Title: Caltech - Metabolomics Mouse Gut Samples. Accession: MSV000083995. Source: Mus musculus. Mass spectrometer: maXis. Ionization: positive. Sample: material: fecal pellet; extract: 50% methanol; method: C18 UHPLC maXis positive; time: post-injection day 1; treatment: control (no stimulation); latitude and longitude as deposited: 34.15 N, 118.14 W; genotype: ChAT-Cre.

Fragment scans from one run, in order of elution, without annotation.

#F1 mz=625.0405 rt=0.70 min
• m/z 622.0289: 100
• m/z 623.0323: 20
• m/z 540.0059: 11
• m/z 477.9897: 4
• m/z 558.0175: 4
• m/z 393.9705: 3
• m/z 475.9940: 2
• m/z 413.9775: 2
• m/z 541.0076: 2
• m/z 455.9887: 2

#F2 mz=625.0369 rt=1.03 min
• m/z 622.0286: 100
• m/z 623.0316: 19
• m/z 540.0071: 12
• m/z 477.9893: 5
• m/z 558.0168: 4
• m/z 393.9703: 3
• m/z 455.9874: 2
• m/z 475.9917: 2

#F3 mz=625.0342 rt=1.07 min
• m/z 622.0291: 100
• m/z 623.0313: 22
• m/z 540.0059: 11
• m/z 477.9890: 4
• m/z 558.0199: 4
• m/z 393.9712: 2
• m/z 475.9940: 2
• m/z 455.9858: 2

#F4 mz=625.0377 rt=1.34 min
• m/z 622.0286: 100
• m/z 623.0324: 19
• m/z 540.0060: 12
• m/z 477.9883: 5
• m/z 558.0186: 4
• m/z 393.9689: 3
• m/z 475.9937: 3
• m/z 455.9875: 3

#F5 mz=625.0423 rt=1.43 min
• m/z 622.0290: 100
• m/z 623.0316: 19
• m/z 540.0059: 12
• m/z 477.9885: 5
• m/z 558.0168: 4
• m/z 393.9699: 3
• m/z 475.9940: 3
• m/z 455.9875: 2
• m/z 413.9765: 2

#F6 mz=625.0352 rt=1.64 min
• m/z 622.0286: 100
• m/z 623.0317: 20
• m/z 540.0056: 12
• m/z 477.9899: 5
• m/z 558.0166: 4
• m/z 393.9703: 3
• m/z 475.9907: 3
• m/z 455.9879: 2

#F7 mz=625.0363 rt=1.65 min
• m/z 622.0292: 100
• m/z 623.0326: 20
• m/z 540.0064: 11
• m/z 558.0157: 4
• m/z 477.9903: 4
• m/z 475.9947: 2
• m/z 455.9893: 2
• m/z 393.9716: 2

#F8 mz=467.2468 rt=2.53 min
• m/z 467.2510: 100
• m/z 362.2061: 20
• m/z 318.2159: 12
• m/z 425.2408: 10
• m/z 252.1697: 7
• m/z 423.2575: 6
• m/z 363.2114: 6
• m/z 320.2353: 5
• m/z 130.0842: 4
• m/z 380.2268: 3

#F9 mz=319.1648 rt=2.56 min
• m/z 319.1642: 100
• m/z 219.1115: 51
• m/z 119.0582: 13
• m/z 220.1179: 9
• m/z 146.0645: 5

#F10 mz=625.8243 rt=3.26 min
• m/z 623.0314: 100
• m/z 622.0278: 42
• m/z 624.0349: 21
• m/z 541.0106: 9
• m/z 540.0061: 9
• m/z 393.9693: 5
• m/z 477.9899: 5
• m/z 478.9880: 4
• m/z 558.0176: 4
• m/z 559.0195: 3

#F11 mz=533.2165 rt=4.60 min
• m/z 142.9374: 100
• m/z 533.2162: 16
• m/z 415.3184: 11
• m/z 417.2372: 11
• m/z 435.2408: 9
• m/z 413.2639: 9
• m/z 429.2304: 7
• m/z 530.3519: 6
• m/z 110.0584: 5

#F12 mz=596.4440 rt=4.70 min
• m/z 596.4429: 100
• m/z 463.2730: 5
• m/z 534.3721: 4
• m/z 337.2538: 4

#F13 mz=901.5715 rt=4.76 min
• m/z 901.5670: 100
• m/z 899.5582: 16
• m/z 883.5736: 5
• m/z 885.5692: 3
• m/z 865.5426: 2

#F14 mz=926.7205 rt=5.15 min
• m/z 926.7255: 100
• m/z 517.2904: 8
• m/z 429.2706: 5

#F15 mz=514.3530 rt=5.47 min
• m/z 514.3529: 100
• m/z 465.2553: 24
• m/z 429.2310: 15
• m/z 431.2450: 12
• m/z 449.2524: 12
• m/z 447.2404: 11
• m/z 466.2578: 10
• m/z 413.2360: 10
• m/z 467.2688: 10
• m/z 395.2325: 5

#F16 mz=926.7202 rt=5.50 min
• m/z 926.7202: 100
• m/z 908.7131: 1

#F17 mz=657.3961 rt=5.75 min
• m/z 657.3998: 100
• m/z 481.3652: 35
• m/z 482.3732: 13
• m/z 217.0309: 6
• m/z 655.3503: 6

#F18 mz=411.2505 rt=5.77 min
• m/z 411.2488: 100
• m/z 119.0827: 5

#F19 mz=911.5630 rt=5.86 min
• m/z 437.1937: 100
• m/z 438.1973: 28
• m/z 439.1991: 5
• m/z 908.6949: 3

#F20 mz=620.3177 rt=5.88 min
• m/z 540.0057: 100
• m/z 477.9879: 36
• m/z 558.0168: 32
• m/z 475.9941: 21
• m/z 393.9705: 20
• m/z 413.9750: 16
• m/z 455.9869: 15
• m/z 415.9718: 12
• m/z 541.0140: 12
• m/z 331.9534: 9

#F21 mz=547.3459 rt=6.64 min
• m/z 547.3470: 100
• m/z 489.3428: 12
• m/z 490.3425: 5
• m/z 501.2913: 2
• m/z 491.3447: 2

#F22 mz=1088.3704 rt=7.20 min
• m/z 644.0114: 100
• m/z 467.3506: 69
• m/z 645.0078: 14
• m/z 468.3517: 8
• m/z 469.3507: 7
• m/z 645.0822: 5

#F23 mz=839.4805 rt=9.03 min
• m/z 839.4777: 100
• m/z 751.4245: 9
• m/z 567.3202: 5
• m/z 80.9477: 3

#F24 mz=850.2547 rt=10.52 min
• m/z 355.0710: 100
• m/z 356.0717: 46
• m/z 371.0991: 38
• m/z 223.0615: 31
• m/z 357.0706: 24
• m/z 429.0900: 24
• m/z 285.0103: 22
• m/z 359.0287: 21
• m/z 299.0626: 19
• m/z 281.0519: 18

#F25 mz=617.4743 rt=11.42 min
• m/z 559.5153: 100
• m/z 560.5223: 38
• m/z 540.0085: 22
• m/z 477.9947: 14
• m/z 558.0196: 14
• m/z 561.5239: 12
• m/z 393.9726: 9
• m/z 413.9736: 7
• m/z 269.9381: 6
• m/z 455.9888: 6

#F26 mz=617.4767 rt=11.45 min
• m/z 559.5196: 100
• m/z 540.0065: 42
• m/z 560.5234: 35
• m/z 477.9881: 14
• m/z 615.5864: 13
• m/z 455.9885: 12
• m/z 393.9687: 11
• m/z 561.5456: 10
• m/z 331.9535: 9
• m/z 558.0211: 9

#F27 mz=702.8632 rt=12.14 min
• m/z 226.9500: 100
• m/z 158.9632: 23
• m/z 362.9242: 17
• m/z 430.9123: 6
• m/z 90.9763: 5
• m/z 227.9551: 4
• m/z 294.9387: 4
